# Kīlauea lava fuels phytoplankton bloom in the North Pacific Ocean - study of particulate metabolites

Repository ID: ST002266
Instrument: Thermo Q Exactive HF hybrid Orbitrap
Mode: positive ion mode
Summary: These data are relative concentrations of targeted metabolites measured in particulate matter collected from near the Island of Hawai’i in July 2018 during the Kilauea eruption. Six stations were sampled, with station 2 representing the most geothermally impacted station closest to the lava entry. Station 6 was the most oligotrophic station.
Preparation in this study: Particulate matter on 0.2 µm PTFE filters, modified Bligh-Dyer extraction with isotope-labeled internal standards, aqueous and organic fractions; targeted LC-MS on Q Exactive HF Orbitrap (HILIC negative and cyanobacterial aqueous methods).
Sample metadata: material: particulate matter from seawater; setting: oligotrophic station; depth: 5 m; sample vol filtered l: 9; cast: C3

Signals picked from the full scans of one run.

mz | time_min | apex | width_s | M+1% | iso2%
169.0088 | 1.21 | 3.7e4 | 3 | - | -
129.0540 | 1.21 | 3.5e4 | 5 | - | -
303.8838 | 1.21 | 1.9e5 | 158 | - | -
198.0622 | 1.21 | 1.7e5 | 3 | - | -
180.1594 | 1.21 | 1.5e5 | 2 | - | -
117.0913 | 1.21 | 1.1e5 | 3 | - | -
125.9612 | 1.21 | 6.1e4 | 20 | - | -
234.9470 | 1.21 | 6.1e4 | 52 | - | -
169.0859 | 1.21 | 5.5e4 | 80 | - | -
179.0678 | 1.21 | 4.5e4 | 6 | - | -
161.0961 | 1.21 | 3.7e4 | 2 | - | -
263.9260 | 1.21 | 3.4e4 | 2 | - | -
128.1071 | 1.21 | 3.2e4 | 2 | - | -
176.9719 | 1.22 | 5.7e5 | 173 | - | -
322.1874 | 1.22 | 8.6e4 | 3 | - | -
159.4996 | 1.22 | 3.9e4 | 3 | - | -
181.0839 | 1.22 | 3.6e4 | 5 | - | -
141.9587 | 1.22 | 3.8e5 | 159 | - | -
114.9718 | 1.22 | 2.3e5 | 149 | - | -
90.9482 | 1.22 | 1.2e5 | 17 | - | -
151.9374 | 1.22 | 9.2e4 | 67 | - | -
238.0673 | 1.22 | 6.5e4 | 21 | - | -
135.9454 | 1.22 | 4.5e4 | 9 | - | -
137.0458 | 1.23 | 3.9e5 | 3 | - | -
177.0547 | 1.23 | 1.4e5 | 222 | - | -
96.9614 | 1.23 | 7.0e4 | 119 | - | -
143.0703 | 1.23 | 6.9e4 | 88 | - | -
111.0124 | 1.23 | 4.4e4 | 9 | - | -
216.0959 | 1.24 | 1.4e5 | 26 | - | -
237.0749 | 1.24 | 1.3e5 | 22 | - | -
195.9588 | 1.24 | 1.1e5 | 75 | - | -
107.9508 | 1.24 | 5.1e4 | 15 | - | -
97.0081 | 1.24 | 4.5e4 | 10 | - | -
331.0729 | 1.24 | 4.4e4 | 15 | - | -
297.1922 | 1.24 | 3.9e4 | 2 | - | -
219.0474 | 1.24 | 4.3e5 | 160 | - | -
159.9692 | 1.24 | 4.0e5 | 153 | - | -
170.9577 | 1.24 | 6.9e4 | 71 | - | -
163.0187 | 1.24 | 4.4e4 | 5 | - | -
193.9238 | 1.24 | 4.3e4 | 6 | - | -
169.0663 | 1.24 | 4.1e4 | 4 | - | -
235.0999 | 1.24 | 3.8e4 | 1 | - | -
293.8549 | 1.24 | 3.6e4 | 6 | - | -
162.0914 | 1.24 | 3.5e4 | 2 | - | -
160.0226 | 1.25 | 6.8e4 | 24 | - | -
135.9652 | 1.25 | 5.0e4 | 113 | - | -
101.0714 | 1.25 | 3.7e4 | 3 | - | -
100.5104 | 1.25 | 1.1e5 | 83 | - | -
166.9432 | 1.25 | 7.4e4 | 61 | - | -
167.0702 | 1.25 | 3.7e4 | 5 | - | -
131.9299 | 1.26 | 1.5e5 | 86 | - | -
99.0809 | 1.26 | 1.4e5 | 6 | - | -
313.2235 | 1.26 | 6.2e4 | 3 | - | -
130.5573 | 1.26 | 4.9e4 | 2 | - | -
130.0864 | 1.26 | 4.4e4 | 11 | - | -
148.9771 | 1.26 | 6.1e5 | 157 | - | -
139.0730 | 1.26 | 1.5e5 | 3 | - | -
155.1066 | 1.26 | 9.1e4 | 52 | - | -
122.5686 | 1.26 | 8.0e4 | 3 | - | -
214.1102 | 1.26 | 7.6e4 | 2 | - | -
201.0436 | 1.26 | 4.0e4 | 1 | - | -
203.0764 | 1.26 | 3.9e4 | 2 | - | -
232.1197 | 1.26 | 3.9e4 | 19 | - | -
173.9592 | 1.26 | 3.5e4 | 2 | - | -
261.1445 | 1.27 | 2.4e5 | 5 | - | -
296.6057 | 1.27 | 2.2e5 | 3 | 19 | -
111.0607 | 1.27 | 1.0e5 | 3 | - | -
119.0494 | 1.27 | 8.9e4 | 2 | - | -
102.0554 | 1.27 | 8.0e4 | 31 | - | -
159.5597 | 1.27 | 4.6e4 | 8 | - | -
200.9912 | 1.27 | 5.6e4 | 18 | - | -
316.0528 | 1.27 | 4.9e4 | 15 | - | -
214.1152 | 1.27 | 3.7e4 | 8 | - | -
226.0532 | 1.28 | 1.6e5 | 291 | - | -
135.0442 | 1.28 | 6.0e4 | 7 | - | -
176.9524 | 1.28 | 4.8e4 | 9 | - | -
176.9275 | 1.28 | 4.7e4 | 24 | - | -
170.0270 | 1.28 | 9.5e4 | 174 | - | -
116.9722 | 1.28 | 8.8e4 | 99 | - | -
99.0141 | 1.28 | 8.1e4 | 6 | - | -
181.0842 | 1.28 | 3.3e4 | 5 | - | -
222.6139 | 1.29 | 4.6e4 | 2 | - | -
146.0386 | 1.29 | 3.7e4 | 5 | - | -
216.0964 | 1.30 | 1.3e5 | 10 | - | -
153.0546 | 1.30 | 4.9e4 | 42 | - | -
130.9665 | 1.30 | 3.3e5 | 163 | - | -
180.5747 | 1.30 | 9.3e4 | 8 | - | -
183.9885 | 1.30 | 5.5e4 | 5 | - | -
151.9786 | 1.30 | 3.9e4 | 4 | - | -
256.1755 | 1.31 | 5.7e5 | 3 | 10 | -
284.2068 | 1.31 | 4.4e5 | 3 | 15 | -
110.5220 | 1.31 | 1.3e5 | 5 | - | -
160.0228 | 1.31 | 6.8e4 | 15 | - | -
214.9003 | 1.31 | 4.9e4 | 7 | - | -
213.2834 | 1.31 | 4.9e4 | 9 | - | -
157.0473 | 1.31 | 4.3e4 | 22 | - | -
161.0961 | 1.31 | 3.5e4 | 6 | - | -
277.1048 | 1.31 | 6.0e4 | 3 | - | -
253.1183 | 1.31 | 4.5e4 | 2 | - | -
172.9915 | 1.31 | 4.4e4 | 7 | - | -
235.1693 | 1.31 | 3.6e4 | 7 | - | -
201.1098 | 1.32 | 2.5e5 | 5 | - | -
133.9269 | 1.32 | 5.4e4 | 68 | - | -
129.0529 | 1.32 | 4.1e4 | 6 | - | -
152.0567 | 1.33 | 4.2e5 | 3 | - | -
110.5220 | 1.33 | 1.5e5 | 2 | - | -
173.9590 | 1.33 | 4.0e4 | 4 | - | -
185.0309 | 1.33 | 3.5e4 | 3 | - | -
257.8888 | 1.33 | 3.3e4 | 4 | - | -
275.1102 | 1.33 | 3.3e5 | 3 | - | -
178.1227 | 1.33 | 2.1e5 | 6 | - | -
268.1041 | 1.33 | 1.1e5 | 3 | - | -
99.0141 | 1.33 | 7.0e4 | 4 | - | -
270.1549 | 1.33 | 6.7e4 | 3 | - | -
231.1203 | 1.33 | 6.3e4 | 3 | - | -
223.1078 | 1.33 | 5.8e4 | 2 | - | -
298.1861 | 1.33 | 4.9e4 | 2 | - | -
214.0638 | 1.33 | 4.0e4 | 2 | - | -
255.9876 | 1.33 | 3.7e4 | 5 | - | -
194.1289 | 1.34 | 1.8e5 | 3 | - | -
253.1283 | 1.34 | 8.2e4 | 3 | - | -
200.9910 | 1.34 | 5.4e4 | 2 | - | -
310.1398 | 1.34 | 4.6e4 | 2 | - | -
149.9561 | 1.34 | 4.0e4 | 3 | - | -
142.0099 | 1.34 | 3.3e4 | 4 | - | -
114.4977 | 1.34 | 5.5e4 | 35 | - | -
209.1536 | 1.34 | 5.3e4 | 35 | - | -
316.1968 | 1.34 | 4.7e4 | 4 | - | -
184.5400 | 1.34 | 3.9e4 | 3 | - | -
321.1522 | 1.35 | 8.1e4 | 5 | - | -
173.9583 | 1.35 | 4.6e4 | 6 | - | -
126.0055 | 1.35 | 3.7e4 | 3 | - | -
245.9155 | 1.35 | 3.5e4 | 6 | - | -
218.9747 | 1.35 | 3.3e5 | 137 | - | -
292.1524 | 1.35 | 8.3e4 | 3 | - | -
191.9561 | 1.35 | 6.9e4 | 85 | - | -
100.0332 | 1.35 | 3.7e4 | 4 | - | -
144.0043 | 1.35 | 3.6e4 | 7 | - | -
169.5638 | 1.35 | 3.5e4 | 5 | - | -
116.1437 | 1.35 | 3.5e4 | 5 | - | -
232.1545 | 1.36 | 6.7e4 | 5 | - | -
213.9694 | 1.36 | 6.1e4 | 53 | - | -
150.0853 | 1.36 | 6.0e4 | 3 | - | -
194.0098 | 1.36 | 4.6e4 | 39 | - | -
95.5460 | 1.37 | 5.4e4 | 15 | - | -
125.0712 | 1.37 | 4.8e4 | 10 | - | -
185.9420 | 1.37 | 4.2e4 | 6 | - | -
193.0653 | 1.37 | 3.7e4 | 8 | - | -
178.0863 | 1.37 | 1.7e5 | 3 | - | -
139.0754 | 1.37 | 1.3e5 | 79 | - | -
110.5220 | 1.37 | 1.3e5 | 3 | - | -
127.0504 | 1.37 | 7.8e4 | 2 | - | -
208.1333 | 1.37 | 7.8e4 | 4 | - | -
106.0655 | 1.38 | 4.7e4 | 72 | - | -
156.0142 | 1.38 | 3.5e4 | 2 | - | -
270.1336 | 1.38 | 5.1e4 | 13 | - | -
113.0171 | 1.38 | 3.4e4 | 2 | - | -
183.9885 | 1.39 | 7.1e4 | 7 | - | -
172.9963 | 1.39 | 4.9e4 | 13 | - | -
293.8550 | 1.39 | 3.8e4 | 5 | - | -
114.9645 | 1.39 | 6.3e4 | 136 | - | -
276.9131 | 1.39 | 3.9e4 | 5 | - | -
126.0055 | 1.39 | 3.9e4 | 2 | - | -
137.0459 | 1.40 | 4.1e4 | 3 | - | -
244.9469 | 1.40 | 3.6e4 | 6 | - | -
179.0638 | 1.40 | 3.5e4 | 4 | - | -
110.5220 | 1.40 | 1.3e5 | 1 | - | -
145.0001 | 1.40 | 8.0e4 | 165 | - | -
180.5746 | 1.41 | 7.8e4 | 11 | - | -
210.0612 | 1.41 | 5.8e4 | 5 | - | -
211.0617 | 1.41 | 5.2e4 | 112 | - | -
184.9610 | 1.41 | 3.7e4 | 6 | - | -
239.1754 | 1.41 | 5.0e4 | 2 | - | -
94.5460 | 1.42 | 3.7e5 | 16 | - | -
178.0724 | 1.42 | 1.1e5 | 4 | - | -
226.0386 | 1.42 | 5.0e4 | 5 | - | -
130.0864 | 1.42 | 3.9e4 | 7 | - | -
193.9239 | 1.42 | 3.7e4 | 7 | - | -
138.0550 | 1.42 | 3.7e4 | 15 | - | -
311.1239 | 1.42 | 3.4e4 | 3 | - | -
117.1026 | 1.43 | 6.6e4 | 3 | - | -
200.9909 | 1.43 | 4.9e4 | 3 | - | -
173.9593 | 1.43 | 4.0e4 | 8 | - | -
129.0548 | 1.43 | 3.6e4 | 7 | - | -
99.0141 | 1.43 | 9.1e4 | 6 | - | -
311.2078 | 1.43 | 4.9e4 | 2 | - | -
181.1223 | 1.43 | 4.5e4 | 138 | - | -
345.2023 | 1.44 | 3.7e4 | 2 | - | -
144.1383 | 1.45 | 8.7e4 | 6 | - | -
215.9834 | 1.45 | 3.2e4 | 3 | - | -
157.0859 | 1.45 | 7.9e4 | 54 | - | -
111.5222 | 1.45 | 6.1e4 | 22 | - | -
166.9908 | 1.46 | 3.3e4 | 4 | - | -
247.1667 | 1.46 | 2.7e5 | 9 | - | -
110.5220 | 1.46 | 1.8e5 | 6 | - | -
246.0367 | 1.46 | 1.6e5 | 3 | - | -
226.1438 | 1.46 | 1.6e5 | 5 | - | -
141.9836 | 1.46 | 8.2e4 | 34 | - | -
144.9344 | 1.46 | 3.3e4 | 2 | - | -
204.9571 | 1.46 | 3.2e4 | 5 | - | -
108.0812 | 1.47 | 5.3e4 | 60 | - | -
230.0594 | 1.47 | 7.4e4 | 3 | - | -
169.0666 | 1.47 | 3.8e4 | 2 | - | -
181.0840 | 1.47 | 3.5e4 | 9 | - | -
214.9004 | 1.48 | 4.5e4 | 8 | - | -
213.2833 | 1.48 | 4.5e4 | 8 | - | -
142.0863 | 1.48 | 3.7e4 | 2 | - | -
185.0309 | 1.48 | 3.4e4 | 7 | - | -
200.9907 | 1.49 | 5.1e4 | 4 | - | -
241.1183 | 1.49 | 4.1e4 | 2 | - | -
179.9812 | 1.49 | 4.0e4 | 10 | - | -
113.0360 | 1.49 | 3.7e4 | 4 | - | -
128.9509 | 1.49 | 5.6e5 | 224 | - | -
229.1548 | 1.49 | 9.3e4 | 4 | - | -
99.0141 | 1.49 | 7.5e4 | 7 | - | -
128.1072 | 1.49 | 3.5e4 | 21 | - | -
185.9420 | 1.49 | 3.5e4 | 8 | - | -
245.9155 | 1.49 | 3.2e4 | 9 | - | -
257.8887 | 1.50 | 3.5e4 | 2 | - | -
184.9611 | 1.50 | 3.4e4 | 3 | - | -
183.9884 | 1.51 | 5.9e4 | 3 | - | -
248.1699 | 1.51 | 4.2e4 | 7 | - | -
135.0441 | 1.51 | 4.5e4 | 80 | - | -
248.1316 | 1.52 | 9.4e4 | 4 | - | -
200.9907 | 1.52 | 6.4e4 | 4 | - | -
193.0654 | 1.52 | 3.3e4 | 2 | - | -
181.1274 | 1.52 | 3.2e5 | 3 | 10 | -
110.5220 | 1.52 | 1.7e5 | 4 | - | -
183.9881 | 1.52 | 7.3e4 | 2 | - | -
164.1009 | 1.52 | 6.4e4 | 2 | - | -
138.0884 | 1.52 | 4.2e4 | 2 | - | -
94.5469 | 1.53 | 2.8e5 | 19 | - | -
253.1184 | 1.53 | 5.8e4 | 3 | - | -
127.0392 | 1.53 | 4.9e4 | 12 | - | -
169.1274 | 1.53 | 4.7e4 | 2 | - | -
215.8971 | 1.53 | 4.0e4 | 2 | - | -
162.0149 | 1.53 | 3.6e4 | 7 | - | -
331.0729 | 1.53 | 3.4e4 | 5 | - | -
180.5747 | 1.54 | 8.4e4 | 9 | - | -
217.9539 | 1.54 | 4.6e4 | 79 | - | -
161.0961 | 1.54 | 3.5e4 | 15 | - | -
97.0289 | 1.54 | 3.5e4 | 6 | - | -
189.9591 | 1.55 | 2.0e5 | 166 | - | -
112.0760 | 1.55 | 4.5e4 | 44 | - | -
208.5751 | 1.55 | 3.9e4 | 5 | - | -
159.5597 | 1.55 | 4.1e4 | 4 | - | -
107.9508 | 1.55 | 3.9e4 | 32 | - | -
172.1526 | 1.55 | 3.5e4 | 6 | - | -
101.0282 | 1.55 | 3.4e4 | 9 | - | -
107.0495 | 1.55 | 3.3e4 | 8 | - | -
196.0830 | 1.56 | 1.6e5 | 3 | - | -
223.1077 | 1.56 | 1.2e5 | 3 | - | -
200.9909 | 1.56 | 5.8e4 | 7 | - | -
183.9877 | 1.56 | 5.6e4 | 4 | - | -
148.1121 | 1.56 | 4.7e4 | 63 | - | -
120.0810 | 1.56 | 4.0e4 | 4 | - | -
244.9468 | 1.56 | 3.6e4 | 6 | - | -
264.0470 | 1.56 | 3.5e4 | 9 | - | -
185.1173 | 1.56 | 3.3e4 | 47 | - | -
158.1540 | 1.56 | 3.3e4 | 3 | - | -
260.1509 | 1.56 | 3.3e4 | 15 | - | -
233.9595 | 1.56 | 3.3e4 | 15 | - | -
171.0992 | 1.56 | 2.8e5 | 4 | - | -
216.0953 | 1.56 | 1.4e5 | 25 | - | -
141.9835 | 1.56 | 7.9e4 | 4 | - | -
100.0333 | 1.56 | 4.1e4 | 13 | - | -
169.5637 | 1.56 | 3.9e4 | 4 | - | -
160.0227 | 1.57 | 7.3e4 | 3 | - | -
99.0141 | 1.57 | 9.2e4 | 2 | - | -
280.1293 | 1.57 | 4.7e4 | 3 | - | -
149.9562 | 1.57 | 3.7e4 | 4 | - | -
129.0537 | 1.58 | 4.4e4 | 6 | - | -
113.0964 | 1.58 | 4.0e4 | 14 | - | -
140.9958 | 1.58 | 3.5e4 | 5 | - | -
113.0359 | 1.58 | 3.5e4 | 8 | - | -
191.9780 | 1.58 | 3.3e4 | 11 | - | -
126.0055 | 1.58 | 4.3e4 | 23 | - | -
121.0650 | 1.58 | 3.9e4 | 29 | - | -
298.0421 | 1.59 | 3.7e4 | 11 | - | -
215.9933 | 1.59 | 3.3e4 | 2 | - | -
110.5220 | 1.59 | 1.7e5 | 4 | - | -
183.9883 | 1.59 | 6.7e4 | 5 | - | -
238.0674 | 1.59 | 3.8e4 | 23 | - | -
224.8762 | 1.59 | 3.2e4 | 8 | - | -
173.9585 | 1.60 | 3.7e4 | 11 | - | -
94.5463 | 1.61 | 2.6e5 | 8 | - | -
163.0424 | 1.61 | 5.0e4 | 3 | - | -
126.9556 | 1.61 | 4.8e4 | 16 | - | -
104.9082 | 1.61 | 3.8e4 | 1 | - | -
111.9687 | 1.62 | 1.5e5 | 172 | - | -
231.1703 | 1.62 | 1.0e5 | 4 | - | -
180.9898 | 1.62 | 7.9e4 | 346 | - | -
185.0421 | 1.62 | 5.4e4 | 58 | - | -
321.1311 | 1.62 | 4.0e4 | 2 | - | -
184.9609 | 1.62 | 3.5e4 | 3 | - | -
283.1752 | 1.63 | 8.3e5 | 3 | 14 | -
328.2330 | 1.63 | 2.9e5 | 3 | 14 | -
194.0674 | 1.63 | 8.1e4 | 3 | - | -
135.9454 | 1.63 | 3.3e4 | 24 | - | -
157.0472 | 1.63 | 3.2e4 | 7 | - | -
160.0226 | 1.63 | 5.6e4 | 3 | - | -
172.9963 | 1.64 | 4.5e4 | 13 | - | -
298.1109 | 1.64 | 4.3e4 | 2 | - | -
117.9548 | 1.64 | 4.7e4 | 85 | - | -
173.9592 | 1.64 | 4.0e4 | 12 | - | -
331.0728 | 1.64 | 3.3e4 | 7 | - | -
135.0805 | 1.65 | 5.2e4 | 50 | - | -
360.2228 | 1.65 | 5.0e4 | 5 | - | -
98.0140 | 1.65 | 4.0e4 | 44 | - | -
403.1535 | 1.65 | 3.7e4 | 2 | - | -
189.0597 | 1.65 | 3.3e4 | 5 | - | -
99.0141 | 1.66 | 8.0e4 | 5 | - | -
160.0227 | 1.66 | 6.5e4 | 4 | - | -
222.6137 | 1.66 | 4.9e4 | 4 | - | -
294.1448 | 1.67 | 7.8e4 | 4 | - | -
101.0533 | 1.67 | 4.1e4 | 40 | - | -
94.5466 | 1.68 | 2.7e5 | 8 | - | -
314.1809 | 1.68 | 1.4e5 | 3 | - | -
319.1364 | 1.68 | 1.3e5 | 3 | - | -
237.1233 | 1.68 | 1.0e5 | 4 | - | -
141.9834 | 1.68 | 7.9e4 | 5 | - | -
297.1544 | 1.68 | 5.6e4 | 2 | - | -
223.0635 | 1.68 | 3.7e4 | 14 | - | -
129.0547 | 1.68 | 3.3e4 | 3 | - | -
241.1046 | 1.68 | 1.9e5 | 8 | - | -
126.9556 | 1.68 | 4.1e4 | 63 | - | -
179.0637 | 1.68 | 3.6e4 | 19 | - | -
159.9648 | 1.69 | 6.9e4 | 83 | - | -
218.1386 | 1.69 | 4.8e4 | 10 | - | -
302.1962 | 1.69 | 1.4e5 | 3 | - | -
174.9567 | 1.69 | 1.1e5 | 107 | - | -
99.0140 | 1.69 | 7.4e4 | 4 | - | -
213.1096 | 1.69 | 6.4e4 | 4 | - | -
113.0964 | 1.69 | 3.5e4 | 3 | - | -
100.0332 | 1.69 | 3.5e4 | 5 | - | -
275.8889 | 1.70 | 1.1e5 | 144 | - | -
180.5747 | 1.70 | 7.1e4 | 9 | - | -
114.9673 | 1.70 | 5.6e4 | 99 | - | -
107.0495 | 1.70 | 3.7e4 | 16 | - | -
189.0596 | 1.70 | 3.7e4 | 4 | - | -
108.5178 | 1.70 | 3.5e4 | 2 | - | -
192.1383 | 1.70 | 3.5e4 | 4 | - | -
195.1017 | 1.71 | 4.1e4 | 140 | - | -
113.0170 | 1.71 | 4.1e4 | 30 | - | -
163.0116 | 1.71 | 3.4e4 | 15 | - | -
204.9669 | 1.71 | 8.1e4 | 148 | - | -
197.1222 | 1.71 | 4.9e4 | 2 | - | -
296.9706 | 1.71 | 3.3e4 | 7 | - | -
156.9661 | 1.72 | 1.2e5 | 162 | - | -
183.9884 | 1.72 | 6.3e4 | 10 | - | -
196.1159 | 1.72 | 4.1e4 | 2 | - | -
208.1332 | 1.72 | 3.6e4 | 4 | - | -
208.5750 | 1.72 | 3.5e4 | 3 | - | -
186.9563 | 1.73 | 5.0e5 | 186 | - | -
245.1359 | 1.73 | 6.7e4 | 5 | - | -
200.9911 | 1.73 | 6.0e4 | 5 | - | -
155.9747 | 1.73 | 5.0e4 | 75 | - | -
94.5464 | 1.73 | 2.4e5 | 8 | - | -
176.9522 | 1.73 | 4.4e4 | 75 | - | -
129.0526 | 1.73 | 3.5e4 | 37 | - | -
110.5220 | 1.74 | 1.8e5 | 9 | - | -
213.2833 | 1.74 | 4.6e4 | 5 | - | -
214.9004 | 1.74 | 4.4e4 | 1 | - | -
113.0359 | 1.74 | 4.1e4 | 38 | - | -
159.0063 | 1.75 | 3.5e4 | 7 | - | -
167.9820 | 1.75 | 3.3e4 | 36 | - | -
157.0472 | 1.75 | 3.3e4 | 10 | - | -
186.9810 | 1.75 | 7.6e4 | 114 | - | -
167.0697 | 1.75 | 3.5e4 | 7 | - | -
181.9882 | 1.76 | 4.3e4 | 112 | - | -
154.9803 | 1.76 | 3.3e4 | 12 | - | -
215.1254 | 1.76 | 5.2e5 | 6 | 9 | -
114.0737 | 1.76 | 3.4e5 | 3 | - | -
134.0635 | 1.76 | 8.1e4 | 4 | - | -
193.1436 | 1.76 | 6.6e4 | 5 | - | -
281.1496 | 1.76 | 4.7e4 | 3 | - | -
245.9154 | 1.76 | 3.6e4 | 25 | - | -
141.9835 | 1.77 | 9.4e4 | 7 | - | -
99.0141 | 1.77 | 8.1e4 | 6 | - | -
214.0695 | 1.78 | 6.7e4 | 3 | - | -
172.9960 | 1.78 | 4.5e4 | 6 | - | -
270.1336 | 1.79 | 2.9e5 | 4 | 15 | -
173.9585 | 1.79 | 3.6e4 | 12 | - | -
208.1333 | 1.79 | 3.3e4 | 2 | - | -
295.1289 | 1.79 | 7.6e4 | 4 | - | -
97.5148 | 1.79 | 7.3e4 | 162 | - | -
94.5466 | 1.80 | 2.1e5 | 7 | - | -
130.1592 | 1.81 | 7.7e5 | 3 | 8 | -
110.5220 | 1.81 | 1.6e5 | 3 | - | -
228.1231 | 1.81 | 3.9e4 | 2 | - | -
189.0597 | 1.81 | 3.3e4 | 4 | - | -
158.1540 | 1.81 | 3.3e4 | 5 | - | -
284.1493 | 1.82 | 8.4e4 | 5 | - | -
149.9561 | 1.84 | 3.7e4 | 7 | - | -
141.9835 | 1.85 | 8.6e4 | 8 | - | -
95.5460 | 1.85 | 3.5e4 | 4 | - | -
172.9956 | 1.86 | 3.8e4 | 4 | - | -
103.0323 | 1.87 | 3.9e4 | 25 | - | -
385.1105 | 1.87 | 1.7e5 | 3 | - | -
183.9885 | 1.87 | 6.3e4 | 8 | - | -
